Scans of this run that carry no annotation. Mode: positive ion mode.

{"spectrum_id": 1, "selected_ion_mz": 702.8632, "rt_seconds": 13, "peak_list": [[203.0519,1.000],[216.9211,0.884],[206.8933,0.674],[254.8224,0.550],[208.8906,0.538],[644.0114,0.522],[256.8206,0.477],[191.0387,0.421],[258.8168,0.388],[266.8477,0.336],[96.9210,0.292],[264.8502,0.280],[198.8607,0.265],[218.9181,0.262],[200.8588,0.208],[196.8639,0.208],[164.0271,0.179],[270.7968,0.169],[645.0158,0.167],[80.9483,0.165],[440.7193,0.155],[382.7645,0.154],[392.7921,0.138],[390.8005,0.135],[221.0191,0.134],[324.8063,0.129],[169.9847,0.128],[150.0135,0.123]]}

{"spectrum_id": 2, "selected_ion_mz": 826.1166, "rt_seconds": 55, "peak_list": [[622.0289,1.000],[188.0697,0.285],[205.0957,0.152],[623.0294,0.136],[209.0758,0.029],[159.0898,0.028],[644.0128,0.023],[189.0720,0.020]]}

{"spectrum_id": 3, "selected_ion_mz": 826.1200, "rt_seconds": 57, "peak_list": [[622.0281,1.000],[188.0690,0.284],[623.0316,0.209],[205.0963,0.102],[189.0746,0.054],[209.0746,0.038],[624.0287,0.021]]}

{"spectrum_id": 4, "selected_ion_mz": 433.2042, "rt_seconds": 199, "peak_list": [[433.2027,1.000],[139.0039,0.105],[155.0360,0.053],[157.0147,0.040]]}

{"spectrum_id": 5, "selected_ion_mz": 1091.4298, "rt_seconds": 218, "peak_list": [[740.2838,1.000],[869.3236,0.419],[497.2008,0.412],[611.2393,0.393],[741.2847,0.380],[382.1740,0.324],[852.3045,0.272],[1091.4280,0.199],[926.3464,0.179],[870.3308,0.174],[824.3051,0.169],[1074.4108,0.167],[244.0913,0.161],[498.2017,0.143],[566.2234,0.141],[722.2726,0.138],[594.2081,0.134],[612.2361,0.134],[359.1193,0.133],[373.1330,0.132],[595.2265,0.113],[723.2607,0.111],[585.1827,0.110],[230.0782,0.099],[909.3345,0.093],[268.1255,0.093],[742.2905,0.083],[1075.4071,0.083]]}

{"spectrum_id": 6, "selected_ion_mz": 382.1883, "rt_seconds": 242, "peak_list": [[382.1866,1.000],[379.6774,0.132],[99.0423,0.116],[237.1066,0.097],[349.1798,0.096],[380.1783,0.094],[375.2079,0.094],[209.0773,0.083],[379.1748,0.082],[303.1403,0.067],[124.9896,0.064],[305.1555,0.064],[183.0670,0.063],[235.0575,0.062],[265.0991,0.061],[295.1542,0.059],[331.1783,0.059],[233.0653,0.058]]}

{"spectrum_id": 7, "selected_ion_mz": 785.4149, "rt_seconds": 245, "peak_list": [[785.4153,1.000],[89.0592,0.006]]}

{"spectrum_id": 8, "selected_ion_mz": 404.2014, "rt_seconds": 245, "peak_list": [[404.1996,1.000],[401.6885,0.121],[89.0599,0.081],[349.1796,0.076],[391.1951,0.059],[401.1947,0.056],[393.2101,0.051],[347.1698,0.050],[303.1426,0.045],[123.0419,0.043],[99.0451,0.039],[375.1992,0.038],[402.1945,0.037],[233.0701,0.035],[379.6811,0.034],[305.1514,0.032],[189.0450,0.030],[331.1773,0.029],[143.0677,0.028],[133.0840,0.026],[183.0775,0.024],[139.0025,0.024],[80.9367,0.023],[181.0800,0.023],[255.1198,0.022],[321.1207,0.021],[137.0951,0.020],[239.0849,0.020]]}

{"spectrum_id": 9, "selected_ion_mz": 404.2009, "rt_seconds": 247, "peak_list": [[404.2028,1.000],[183.0585,0.148],[123.0396,0.146],[111.0436,0.141],[179.0667,0.131],[123.0809,0.126],[137.0565,0.118],[256.1149,0.112],[401.2017,0.107],[109.0635,0.104],[139.0082,0.102],[197.0744,0.102],[181.0840,0.093],[261.1459,0.093],[170.0856,0.090],[209.0459,0.089]]}

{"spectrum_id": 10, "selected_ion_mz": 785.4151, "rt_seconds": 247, "peak_list": [[785.4125,1.000],[209.0738,0.018],[403.1972,0.015],[345.1530,0.014],[223.0957,0.013],[299.1172,0.013],[357.1487,0.013],[423.1985,0.013],[202.0263,0.012]]}

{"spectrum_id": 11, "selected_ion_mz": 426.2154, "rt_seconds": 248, "peak_list": [[426.2141,1.000],[423.2054,0.045],[423.7108,0.042],[375.1983,0.040],[391.1912,0.036],[347.1696,0.034],[349.1837,0.032],[133.0846,0.031],[209.0786,0.024],[129.0514,0.023],[223.0905,0.021],[89.0589,0.019],[393.2061,0.019],[261.1322,0.019],[251.0881,0.018],[99.0440,0.018],[424.2068,0.017],[123.0401,0.017],[392.1967,0.016],[163.0721,0.016],[287.1530,0.015],[332.1740,0.015],[267.1226,0.014],[303.1498,0.014],[265.1012,0.014],[139.0062,0.014],[123.0786,0.014],[87.0441,0.014]]}

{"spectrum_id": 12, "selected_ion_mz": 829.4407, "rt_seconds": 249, "peak_list": [[829.4408,1.000],[133.0854,0.008],[211.0910,0.008],[131.0688,0.006],[89.0602,0.005]]}

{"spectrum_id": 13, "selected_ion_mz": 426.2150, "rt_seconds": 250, "peak_list": [[426.2131,1.000],[393.2082,0.092],[209.0757,0.064],[391.1954,0.057],[423.7095,0.056],[277.0984,0.046],[189.0381,0.043],[85.0287,0.042],[419.2232,0.041],[181.0816,0.039],[423.2053,0.039],[179.0741,0.037],[394.2024,0.036],[89.0601,0.035],[133.0851,0.032],[253.1278,0.032],[134.0876,0.031],[138.0616,0.031],[169.0846,0.030],[223.0936,0.030]]}

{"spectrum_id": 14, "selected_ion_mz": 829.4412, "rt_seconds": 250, "peak_list": [[829.4412,1.000],[419.1861,0.024],[271.1177,0.024],[210.0751,0.019],[644.0091,0.018],[487.2147,0.016],[344.9838,0.014],[133.0878,0.014],[325.0849,0.013],[213.1092,0.012]]}

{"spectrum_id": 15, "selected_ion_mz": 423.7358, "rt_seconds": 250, "peak_list": [[209.0739,1.000],[233.0754,0.784],[243.0541,0.756],[133.0852,0.697],[123.0775,0.681],[163.1074,0.681],[237.1072,0.675],[253.1418,0.632],[277.0940,0.557],[401.1975,0.551],[391.1920,0.497],[249.1047,0.454],[145.0512,0.443],[207.1018,0.443],[295.1463,0.433],[111.0424,0.422],[379.1729,0.411]]}

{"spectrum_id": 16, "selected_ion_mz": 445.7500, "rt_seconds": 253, "peak_list": [[209.0759,1.000],[179.0658,0.749],[435.2171,0.737],[139.0731,0.684],[89.0601,0.660],[133.0847,0.571],[139.0030,0.518],[303.1415,0.483],[375.2009,0.459],[169.0837,0.452],[223.0893,0.440],[197.0791,0.436],[195.0669,0.409],[123.0809,0.398],[177.1115,0.394],[189.0449,0.394],[211.0921,0.390],[237.1104,0.382],[255.1152,0.378],[349.1892,0.378],[393.2097,0.367],[182.0870,0.363],[251.0834,0.355],[304.1321,0.336],[181.0817,0.321],[277.1002,0.309],[283.1100,0.301]]}

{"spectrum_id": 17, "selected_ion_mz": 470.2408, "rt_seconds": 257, "peak_list": [[470.2403,1.000],[267.1218,0.088],[209.0763,0.074],[89.0584,0.069],[197.0787,0.060],[467.2279,0.057],[233.0673,0.056],[253.1423,0.053],[467.7326,0.048],[181.0838,0.047],[123.0430,0.045],[207.0960,0.042],[311.1466,0.034],[133.0854,0.031],[265.1029,0.030],[391.1911,0.030],[97.0633,0.028],[305.1574,0.028],[255.1189,0.027],[153.0213,0.027],[87.0412,0.025],[436.2244,0.025],[154.0630,0.025],[270.1110,0.024],[139.0763,0.022],[171.0711,0.022],[325.1620,0.022]]}

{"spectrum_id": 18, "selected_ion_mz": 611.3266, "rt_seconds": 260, "peak_list": [[611.3250,1.000],[608.3173,0.159],[608.8173,0.094],[609.3175,0.071],[133.0849,0.068],[89.0589,0.053],[393.2094,0.036],[437.2359,0.035],[177.1116,0.026],[261.1317,0.023],[333.0636,0.022],[481.2579,0.021],[586.3056,0.020],[311.0819,0.016],[111.0425,0.015],[305.1551,0.014],[137.0580,0.012],[209.0753,0.011],[173.0778,0.011],[349.1823,0.010],[267.1186,0.010],[131.0661,0.009],[217.1025,0.009],[166.0892,0.008],[255.1219,0.008],[155.0692,0.008],[251.0868,0.007],[586.8095,0.007]]}

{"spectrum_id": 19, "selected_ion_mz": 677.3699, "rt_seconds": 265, "peak_list": [[677.3647,1.000],[133.0841,0.168],[674.3552,0.141],[89.0593,0.103],[674.8560,0.079],[177.1102,0.055],[675.3578,0.042],[155.0697,0.033],[393.2067,0.029],[375.2000,0.024],[221.1357,0.022],[287.1476,0.020],[481.2603,0.019],[131.0696,0.019],[437.2326,0.019],[137.0574,0.018],[419.2310,0.018],[217.1043,0.017],[305.1539,0.017],[349.1817,0.017],[675.8578,0.016],[111.0417,0.014],[463.2536,0.014],[261.1286,0.014],[652.3368,0.013],[136.0740,0.012],[655.3405,0.012],[525.2921,0.012]]}

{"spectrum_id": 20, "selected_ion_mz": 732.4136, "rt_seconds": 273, "peak_list": [[133.0855,1.000],[481.2609,0.528],[89.0591,0.499],[525.2895,0.465],[437.2342,0.421],[349.1821,0.377],[569.3150,0.300],[393.2057,0.287],[177.1125,0.228],[305.1575,0.228],[526.2946,0.171],[243.1191,0.165],[199.0942,0.154],[613.3422,0.143],[728.8829,0.125],[137.0569,0.125],[415.1884,0.120],[261.1337,0.119],[113.0594,0.117],[394.2125,0.113],[123.0396,0.113],[438.2430,0.109],[209.0769,0.109],[131.0682,0.107],[375.1982,0.104],[341.1541,0.099],[697.3647,0.099],[635.3237,0.097]]}

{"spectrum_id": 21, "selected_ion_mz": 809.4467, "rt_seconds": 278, "peak_list": [[809.4420,1.000],[133.0848,0.200],[806.9350,0.103],[806.4342,0.099],[807.4408,0.075],[89.0592,0.072],[177.1108,0.057],[437.2347,0.034],[87.0452,0.032],[481.2611,0.031],[525.2926,0.031],[807.9365,0.024],[349.1836,0.024],[305.1566,0.019],[393.2061,0.019],[155.0690,0.019],[181.0838,0.018],[221.1339,0.018],[255.1203,0.017],[209.0755,0.017],[657.3643,0.017],[137.0594,0.017],[463.2524,0.016],[123.0416,0.016],[613.3371,0.016],[219.1212,0.014],[111.0431,0.014],[526.2800,0.013]]}

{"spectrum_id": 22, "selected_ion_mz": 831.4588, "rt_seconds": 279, "peak_list": [[831.4570,1.000],[133.0849,0.148],[828.9558,0.092],[828.4427,0.089],[829.4504,0.056],[89.0588,0.054],[177.1101,0.047],[525.2845,0.039],[569.3141,0.033],[209.0764,0.032],[481.2583,0.028],[397.1820,0.027],[349.1866,0.026],[613.3406,0.022],[123.0409,0.021],[175.0919,0.021],[413.1768,0.021],[829.9382,0.018],[131.0669,0.017],[251.1221,0.016],[134.0871,0.016],[350.1887,0.016],[137.0580,0.015],[217.1020,0.015],[455.2264,0.015],[211.0922,0.013],[483.2803,0.013],[111.0428,0.013]]}

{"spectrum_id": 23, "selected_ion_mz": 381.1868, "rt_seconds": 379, "peak_list": [[264.2668,1.000],[265.2680,0.128],[209.0765,0.112],[123.0798,0.109],[123.0411,0.084],[121.0627,0.071],[149.0989,0.057],[139.0041,0.056],[321.1296,0.053],[223.0933,0.053],[111.0795,0.051],[109.0617,0.050],[193.0841,0.050],[137.0561,0.046],[121.1000,0.045],[321.1635,0.045],[109.1000,0.042],[179.0678,0.041],[181.0809,0.040],[323.1453,0.037],[93.0680,0.037],[82.0667,0.035],[135.0776,0.035],[262.2553,0.035],[379.2027,0.034],[265.1036,0.034],[139.0766,0.033],[101.0591,0.033]]}

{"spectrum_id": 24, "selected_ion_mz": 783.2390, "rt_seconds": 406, "peak_list": [[783.2394,1.000],[184.0717,0.207],[123.0413,0.044],[237.1084,0.019],[123.0802,0.019],[195.0999,0.017],[137.0572,0.017],[211.0942,0.016],[185.0753,0.015],[209.0785,0.015],[121.0615,0.014],[177.0898,0.014],[197.0783,0.014],[323.1467,0.013],[181.0823,0.013],[157.0862,0.013],[223.0924,0.013],[477.2313,0.012],[267.1205,0.012],[251.1235,0.012],[781.4188,0.012],[263.1216,0.012],[367.1636,0.011],[179.1045,0.011],[113.0578,0.011],[151.0733,0.010],[169.0845,0.010],[443.2300,0.010]]}

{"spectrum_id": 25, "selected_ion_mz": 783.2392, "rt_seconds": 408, "peak_list": [[184.0725,1.000],[783.2397,0.962],[181.0834,0.098],[483.2502,0.094],[209.0775,0.077],[520.3437,0.069],[255.1178,0.067],[311.1444,0.062],[123.0413,0.059],[237.1072,0.056],[137.0577,0.051],[193.0826,0.050],[197.0762,0.050],[542.3241,0.050],[543.3265,0.049],[123.0782,0.045],[329.1558,0.043],[207.0989,0.042],[211.0931,0.042],[104.1075,0.042],[195.0970,0.040],[293.1328,0.038],[279.1195,0.038],[481.2422,0.037],[313.1595,0.037],[251.1238,0.036],[391.2149,0.035],[163.0707,0.035]]}

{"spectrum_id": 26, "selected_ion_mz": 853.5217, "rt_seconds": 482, "peak_list": [[853.5130,1.000],[309.2769,0.525],[310.2797,0.144],[184.0735,0.131],[137.0588,0.106],[133.0849,0.104],[403.1956,0.083],[123.0400,0.082],[197.0778,0.074],[209.0772,0.068],[195.0948,0.062],[89.0588,0.061],[113.0579,0.059],[237.1063,0.057],[223.0933,0.055],[283.1138,0.051],[177.1106,0.049],[329.1550,0.049],[123.0802,0.047],[177.0889,0.045],[211.0914,0.045],[850.5040,0.043],[99.0420,0.043],[311.1427,0.041],[461.2423,0.040],[169.0861,0.040],[311.2047,0.039],[851.5068,0.038]]}

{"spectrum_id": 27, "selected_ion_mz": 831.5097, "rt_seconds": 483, "peak_list": [[831.4989,1.000],[309.2777,0.735],[184.0729,0.334],[310.2813,0.147],[133.0847,0.125],[197.0756,0.111],[123.0406,0.096],[177.1077,0.082],[181.0826,0.076],[267.1178,0.076],[89.0590,0.074],[137.0575,0.071],[459.2246,0.068],[195.0977,0.067],[183.0627,0.057],[179.1049,0.057],[269.1334,0.057],[443.2261,0.057],[123.0793,0.056],[209.0774,0.056],[253.1022,0.055],[193.0871,0.054],[829.4919,0.053],[169.0845,0.052],[329.1568,0.051],[415.1950,0.051],[457.2035,0.051],[649.5163,0.051]]}

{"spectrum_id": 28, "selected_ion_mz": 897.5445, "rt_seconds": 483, "peak_list": [[897.5365,1.000],[309.2777,0.604],[133.0848,0.139],[310.2804,0.135],[89.0589,0.100],[123.0397,0.078],[894.5294,0.075],[255.1186,0.073],[181.0821,0.066],[197.0755,0.059],[895.0444,0.058],[97.0639,0.057],[123.0784,0.056],[237.1114,0.056],[179.0656,0.056],[139.0723,0.055],[137.0555,0.053],[443.2196,0.053],[425.2083,0.052],[193.0831,0.051],[235.1323,0.047],[184.0710,0.047],[207.0974,0.047],[325.1606,0.046],[895.5596,0.045],[477.2304,0.042],[223.0918,0.042],[404.1947,0.042]]}

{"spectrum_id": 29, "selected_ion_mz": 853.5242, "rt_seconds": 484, "peak_list": [[309.2779,1.000],[184.0713,0.269],[133.0862,0.261],[123.0426,0.229],[89.0588,0.203],[310.2800,0.199],[137.0566,0.175],[851.0128,0.165],[177.1111,0.155],[123.0798,0.128],[850.4965,0.113],[443.2241,0.104],[295.1474,0.102],[455.2221,0.098],[477.2370,0.094],[255.1181,0.092],[265.2504,0.087],[209.0766,0.087],[253.1380,0.083],[181.0823,0.075],[323.1485,0.074],[351.1829,0.074],[439.2242,0.073],[267.1169,0.071],[165.0523,0.070],[459.2205,0.069],[193.0799,0.069],[195.1019,0.069]]}

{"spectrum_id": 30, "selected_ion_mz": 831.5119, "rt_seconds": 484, "peak_list": [[831.5013,1.000],[309.2786,0.696],[184.0716,0.378],[310.2808,0.208],[133.0846,0.199],[829.4913,0.119],[137.0559,0.095],[123.0403,0.092],[97.0643,0.086],[123.0790,0.083],[828.9944,0.081],[649.5099,0.076],[181.0812,0.076],[197.0773,0.076],[89.0591,0.072],[828.4816,0.064],[177.1107,0.064],[237.1088,0.063],[403.1872,0.062],[437.2172,0.062],[209.0773,0.059],[271.1159,0.059],[471.2149,0.058],[146.9812,0.057],[239.1238,0.056],[255.1192,0.055],[325.1613,0.053],[267.1203,0.050]]}

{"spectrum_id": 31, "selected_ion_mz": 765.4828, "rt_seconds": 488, "peak_list": [[309.2779,1.000],[184.0720,0.904],[310.2814,0.207],[89.0579,0.199],[133.0843,0.191],[123.0417,0.183],[255.1202,0.182],[137.0593,0.166],[395.2416,0.165],[181.0826,0.165],[329.1530,0.144],[195.0980,0.143],[185.0760,0.143],[209.0782,0.142],[123.0791,0.129],[197.0777,0.123],[267.1176,0.119],[113.0589,0.118],[223.0934,0.118],[763.3967,0.117],[253.1041,0.112],[211.0933,0.110],[221.1195,0.110],[323.1464,0.108],[271.1153,0.107],[97.0647,0.104],[387.1936,0.102],[385.1850,0.099]]}

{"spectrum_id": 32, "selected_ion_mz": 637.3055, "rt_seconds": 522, "peak_list": [[581.2421,1.000],[637.3064,0.553],[582.2457,0.387],[393.0862,0.383],[209.0784,0.340],[137.0554,0.322],[525.1814,0.315],[329.1577,0.310],[337.0236,0.306],[123.0408,0.299],[181.0827,0.230],[179.1024,0.225],[526.1804,0.196],[237.1095,0.192],[635.3773,0.177],[323.1453,0.171],[351.1754,0.161],[197.0756,0.158],[296.1543,0.149],[279.1199,0.146],[311.1485,0.144],[251.1271,0.141],[313.1621,0.133],[137.0954,0.131],[195.0959,0.131],[365.1985,0.130],[351.1388,0.129],[335.1844,0.126]]}

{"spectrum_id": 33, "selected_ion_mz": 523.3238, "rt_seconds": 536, "peak_list": [[523.3238,1.000],[521.3063,0.165],[123.0407,0.152],[277.1049,0.113],[265.1031,0.109],[193.0839,0.109],[267.1169,0.108],[279.1224,0.107],[209.0759,0.105],[137.0560,0.101],[309.1320,0.092],[109.1011,0.090],[123.0799,0.080],[123.1145,0.079],[237.1073,0.077],[97.0647,0.073],[223.0926,0.070],[521.2620,0.070],[121.1002,0.070],[235.1299,0.069],[253.1397,0.069],[197.0773,0.069],[295.1553,0.065],[195.1007,0.062],[115.0742,0.062],[193.1201,0.061],[137.0921,0.061],[163.0716,0.060]]}

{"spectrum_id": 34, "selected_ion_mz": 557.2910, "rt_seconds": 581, "peak_list": [[123.0403,1.000],[181.0824,0.552],[255.1191,0.455],[237.1087,0.421],[223.0923,0.406],[195.0985,0.361],[197.0779,0.357],[123.0802,0.330],[209.0763,0.324],[311.1445,0.323],[295.1494,0.302],[267.1176,0.290],[137.0563,0.275],[179.1047,0.255],[295.1169,0.238],[557.2926,0.232],[183.0623,0.220],[313.1573,0.215],[251.1231,0.201],[253.1417,0.197],[193.0831,0.191],[97.0644,0.189],[177.0887,0.188],[341.1579,0.186],[109.0994,0.182],[137.0932,0.182],[121.0629,0.180],[297.1258,0.175]]}

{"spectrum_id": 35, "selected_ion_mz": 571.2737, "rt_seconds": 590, "peak_list": [[329.1546,1.000],[123.0409,0.903],[181.0822,0.651],[255.1187,0.532],[123.0787,0.499],[209.0785,0.493],[195.0973,0.487],[197.0772,0.479],[237.1060,0.476],[267.1188,0.457],[313.1612,0.374],[325.1606,0.373],[311.1455,0.372],[253.1017,0.360],[137.0566,0.353],[251.1231,0.316],[137.0949,0.282],[251.0867,0.255],[269.1364,0.249],[569.3108,0.248],[571.2764,0.248],[193.0837,0.245],[265.1032,0.242],[341.1568,0.240],[235.1271,0.238],[515.4426,0.227],[163.0706,0.224],[139.0747,0.217]]}

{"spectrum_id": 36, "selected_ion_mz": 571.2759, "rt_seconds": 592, "peak_list": [[329.1548,1.000],[123.0410,0.951],[137.0558,0.932],[197.0780,0.897],[209.0784,0.738],[237.1095,0.623],[255.1195,0.591],[195.0978,0.572],[325.1605,0.500],[181.0818,0.489],[223.0925,0.457],[311.1458,0.431],[183.0628,0.407],[123.0788,0.402],[179.0672,0.401],[193.0835,0.392],[313.1612,0.386],[569.2885,0.382],[295.1497,0.365],[267.1211,0.344],[323.1441,0.316],[253.1044,0.313],[179.1035,0.305],[309.1671,0.252],[571.2755,0.245],[251.1232,0.244],[251.0894,0.240],[211.0925,0.239]]}

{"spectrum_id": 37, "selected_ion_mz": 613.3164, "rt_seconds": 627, "peak_list": [[123.0413,1.000],[329.1566,0.964],[137.0572,0.853],[123.0797,0.852],[181.0818,0.823],[341.1573,0.667],[183.0612,0.660],[195.0975,0.646],[237.1090,0.592],[311.1440,0.568],[209.0771,0.557],[193.0821,0.486],[313.1598,0.485],[197.0767,0.470],[613.3242,0.460],[295.1481,0.458],[251.1246,0.436],[325.1595,0.431],[255.1188,0.382],[253.1019,0.375],[137.0949,0.358],[309.1663,0.334],[177.0880,0.330],[267.1183,0.320],[611.3360,0.318],[309.1309,0.316],[179.0680,0.306],[235.1263,0.302]]}

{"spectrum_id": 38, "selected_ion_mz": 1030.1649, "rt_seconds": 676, "peak_list": [[1030.1652,1.000],[309.2779,0.405],[310.2809,0.125],[622.0320,0.069],[89.0617,0.032],[133.0851,0.031],[139.0737,0.026],[569.3126,0.023],[123.0413,0.023],[499.2478,0.021],[197.0800,0.020],[87.0444,0.020],[177.1082,0.020],[181.0853,0.019],[265.2531,0.018],[439.2434,0.018],[702.4995,0.017],[123.0788,0.017],[1027.1786,0.016],[525.3861,0.015],[525.3010,0.015],[471.2228,0.015],[165.0890,0.014],[209.0769,0.014],[251.0863,0.014],[511.2101,0.014],[137.0564,0.014],[177.0858,0.013]]}

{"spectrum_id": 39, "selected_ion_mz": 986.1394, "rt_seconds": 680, "peak_list": [[986.1397,1.000],[309.2783,0.391],[310.2823,0.101],[622.0280,0.068],[123.0781,0.044],[113.0587,0.039],[123.0403,0.027],[525.2863,0.027],[133.0843,0.025],[101.0597,0.025],[311.1425,0.025],[197.0752,0.024],[311.2827,0.024],[255.1158,0.023],[195.1028,0.023],[253.1033,0.022],[553.2579,0.021],[131.0697,0.021],[983.6442,0.021],[111.0768,0.021],[657.3687,0.021],[137.0567,0.020],[481.2585,0.020],[251.1206,0.019],[329.1543,0.019],[179.0669,0.019],[453.2144,0.018],[225.1106,0.017]]}

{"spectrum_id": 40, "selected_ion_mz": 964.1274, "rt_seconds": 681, "peak_list": [[964.1260,1.000],[309.2775,0.465],[622.0276,0.092],[310.2812,0.076],[123.0796,0.048],[123.0405,0.038],[255.1212,0.035],[209.0768,0.033],[195.0983,0.032],[181.0841,0.029],[473.2367,0.028],[133.0824,0.027],[499.2472,0.026],[197.0748,0.025],[113.0567,0.024],[139.1073,0.023],[99.0440,0.023],[239.1240,0.023],[115.0750,0.022],[267.1185,0.022],[547.2741,0.021],[441.1903,0.020],[223.0982,0.020],[323.1410,0.020],[411.1990,0.020],[961.6346,0.020],[124.0845,0.019],[329.1617,0.018]]}

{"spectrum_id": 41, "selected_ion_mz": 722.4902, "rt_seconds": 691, "peak_list": [[607.3913,1.000],[495.2666,0.997],[551.3286,0.991],[663.4536,0.629],[608.3953,0.405],[552.3318,0.391],[496.2694,0.314],[664.4559,0.265],[685.4339,0.218],[439.2034,0.170],[609.3969,0.094],[553.3384,0.082],[665.4543,0.068],[329.1555,0.066],[123.0804,0.062],[497.2726,0.058],[403.1933,0.058],[137.0561,0.053],[686.4409,0.051],[123.0402,0.046],[97.0641,0.046],[440.2083,0.046],[115.0752,0.039],[209.0787,0.039],[237.1098,0.037],[255.1193,0.037],[251.1265,0.033],[137.0952,0.032]]}

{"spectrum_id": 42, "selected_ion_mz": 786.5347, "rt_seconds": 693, "peak_list": [[124.0857,1.000],[184.0724,0.662],[551.3278,0.445],[607.3894,0.384],[663.4533,0.347],[495.2670,0.324],[608.3946,0.174],[664.4552,0.158],[552.3310,0.150],[496.2687,0.101],[125.0896,0.072],[122.0961,0.060],[439.1990,0.058],[185.0766,0.052],[123.0829,0.041],[609.3984,0.040],[553.3299,0.039],[665.4651,0.034],[209.0778,0.034],[123.0411,0.031],[387.2015,0.027],[197.0764,0.025],[137.0570,0.025],[237.1077,0.024],[425.2156,0.024],[255.1203,0.023],[113.0589,0.023],[183.0603,0.023]]}

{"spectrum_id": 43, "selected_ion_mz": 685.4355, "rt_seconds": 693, "peak_list": [[685.4354,1.000],[123.0398,0.048],[329.1544,0.045],[123.0801,0.039],[195.0962,0.038],[325.1586,0.035],[209.0760,0.031],[97.0640,0.030],[124.0854,0.029],[341.1571,0.026],[387.1996,0.026],[197.0781,0.026],[255.1155,0.023],[179.0672,0.023],[385.1826,0.023],[683.5933,0.022],[369.1885,0.020],[181.0842,0.020],[137.0558,0.020],[313.1617,0.019],[367.1730,0.019],[369.1525,0.018],[99.0435,0.018],[179.1054,0.018],[221.1150,0.018],[251.1252,0.018],[125.0189,0.018],[169.0842,0.018]]}

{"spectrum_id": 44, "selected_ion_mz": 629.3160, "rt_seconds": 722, "peak_list": [[329.1560,1.000],[123.0398,0.549],[255.1184,0.489],[209.0757,0.442],[195.0969,0.430],[323.1450,0.401],[181.0812,0.369],[313.1599,0.297],[183.0620,0.268],[237.1072,0.267],[197.0765,0.256],[221.1143,0.255],[137.0572,0.253],[341.1543,0.244],[123.0781,0.237],[223.0923,0.218],[325.1619,0.208],[253.1032,0.206],[124.0854,0.204],[369.1843,0.200],[311.1452,0.195],[167.0651,0.190],[327.1427,0.190],[267.1205,0.185],[179.0667,0.182],[387.1932,0.176],[353.1582,0.175],[627.3074,0.169]]}

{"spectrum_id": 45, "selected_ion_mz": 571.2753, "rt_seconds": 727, "peak_list": [[329.1560,1.000],[123.0406,0.756],[313.1621,0.499],[181.0810,0.494],[209.0763,0.482],[137.0560,0.465],[195.1004,0.413],[197.0777,0.388],[255.1194,0.380],[267.1194,0.330],[223.0915,0.301],[237.1085,0.295],[311.1452,0.249],[163.0703,0.243],[269.1299,0.241],[251.1245,0.241],[179.1030,0.240],[221.1162,0.224],[309.1318,0.210],[193.0803,0.206],[569.3090,0.190],[183.0633,0.189],[179.0663,0.188],[295.1476,0.187],[239.0881,0.179],[265.1064,0.177],[323.1457,0.177],[137.0926,0.172]]}

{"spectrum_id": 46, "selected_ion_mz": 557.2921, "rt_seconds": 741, "peak_list": [[123.0400,1.000],[181.0813,0.622],[197.0767,0.576],[209.0771,0.499],[195.0979,0.469],[313.1628,0.451],[255.1184,0.448],[237.1105,0.442],[124.0860,0.436],[311.1447,0.428],[137.0568,0.405],[557.2892,0.403],[329.1547,0.387],[251.1235,0.369],[223.0947,0.345],[267.1204,0.319],[183.0609,0.291],[235.1291,0.278],[281.1342,0.276],[177.0854,0.270],[297.1300,0.257],[253.1030,0.251],[193.0824,0.248],[283.1114,0.247],[295.1526,0.245],[179.1020,0.244],[309.1658,0.238],[138.0623,0.229]]}

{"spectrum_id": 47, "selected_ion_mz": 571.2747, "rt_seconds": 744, "peak_list": [[329.1545,1.000],[181.0825,0.911],[123.0413,0.826],[209.0759,0.615],[255.1190,0.612],[137.0558,0.590],[197.0773,0.510],[195.0978,0.480],[237.1087,0.451],[313.1594,0.427],[267.1193,0.394],[183.0610,0.349],[295.1497,0.339],[325.1628,0.332],[569.2888,0.320],[193.0820,0.299],[295.1121,0.296],[179.1049,0.277],[223.0936,0.276],[211.0912,0.235],[139.0723,0.224],[311.1447,0.222],[281.1350,0.214],[165.0502,0.212],[121.0614,0.210],[179.0656,0.202],[221.1126,0.202],[323.1435,0.192]]}

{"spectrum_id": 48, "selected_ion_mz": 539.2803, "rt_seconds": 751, "peak_list": [[123.0409,1.000],[237.1071,0.665],[181.0823,0.480],[221.1114,0.464],[223.0938,0.460],[195.0970,0.458],[209.0781,0.453],[193.0817,0.374],[295.1139,0.372],[282.2775,0.367],[137.0567,0.358],[251.1249,0.355],[179.1041,0.341],[235.1283,0.333],[293.1372,0.331],[295.1492,0.330],[255.1198,0.310],[539.2787,0.282],[197.0767,0.275],[179.0663,0.268],[177.0867,0.250],[239.0874,0.215],[537.3008,0.215],[307.1515,0.204],[279.1198,0.202],[537.2557,0.202],[293.1716,0.197],[183.0616,0.196]]}

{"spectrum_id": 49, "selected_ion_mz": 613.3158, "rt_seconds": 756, "peak_list": [[329.1575,1.000],[123.0414,0.717],[181.0825,0.641],[209.0770,0.590],[313.1624,0.546],[255.1195,0.542],[195.0981,0.518],[137.0564,0.508],[197.0764,0.487],[237.1100,0.437],[295.1510,0.432],[223.0928,0.383],[311.1452,0.382],[341.1530,0.334],[323.1454,0.320],[613.3151,0.287],[307.1510,0.278],[179.0657,0.265],[330.1613,0.249],[251.1236,0.245],[221.1145,0.235],[235.1283,0.230],[293.1711,0.228],[121.0611,0.228],[265.1050,0.223],[351.1797,0.221],[611.3110,0.219],[281.1324,0.202]]}

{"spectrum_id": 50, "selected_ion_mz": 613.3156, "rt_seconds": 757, "peak_list": [[329.1552,1.000],[181.0830,0.877],[123.0406,0.770],[209.0770,0.648],[255.1195,0.559],[137.0571,0.512],[237.1086,0.505],[613.3168,0.446],[311.1434,0.438],[197.0774,0.435],[183.0615,0.426],[341.1563,0.394],[313.1618,0.387],[295.1500,0.385],[309.1302,0.384],[253.1033,0.346],[223.0928,0.344],[193.0832,0.335],[323.1426,0.335],[267.1183,0.332],[195.0971,0.329],[325.1598,0.329],[235.1279,0.318],[251.1235,0.305],[221.1123,0.244],[179.0673,0.234],[297.1313,0.229],[121.0603,0.226]]}

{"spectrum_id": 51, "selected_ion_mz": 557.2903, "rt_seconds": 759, "peak_list": [[181.0829,1.000],[123.0404,0.692],[209.0778,0.636],[255.1194,0.600],[237.1078,0.598],[197.0770,0.540],[195.0974,0.520],[137.0560,0.494],[313.1607,0.482],[557.2966,0.471],[555.2781,0.412],[193.0804,0.409],[223.0936,0.368],[295.1510,0.368],[251.1257,0.362],[179.0654,0.356],[311.1426,0.353],[235.1315,0.351],[329.1578,0.340],[121.0607,0.320],[239.0888,0.313],[253.1402,0.312],[283.1124,0.292],[267.1184,0.279],[293.1353,0.265],[183.0630,0.259],[211.0910,0.258],[253.1020,0.250]]}

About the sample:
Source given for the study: Homo sapiens
Mass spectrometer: maXis
Preparation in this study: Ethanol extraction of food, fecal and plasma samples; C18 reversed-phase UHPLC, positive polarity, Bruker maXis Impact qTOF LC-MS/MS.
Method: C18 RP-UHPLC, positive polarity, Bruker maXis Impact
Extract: ethanol
Study: CIAO C18-LC-MS/MS Positive Polarity
Keywords: fecal, plasma, food
Accession: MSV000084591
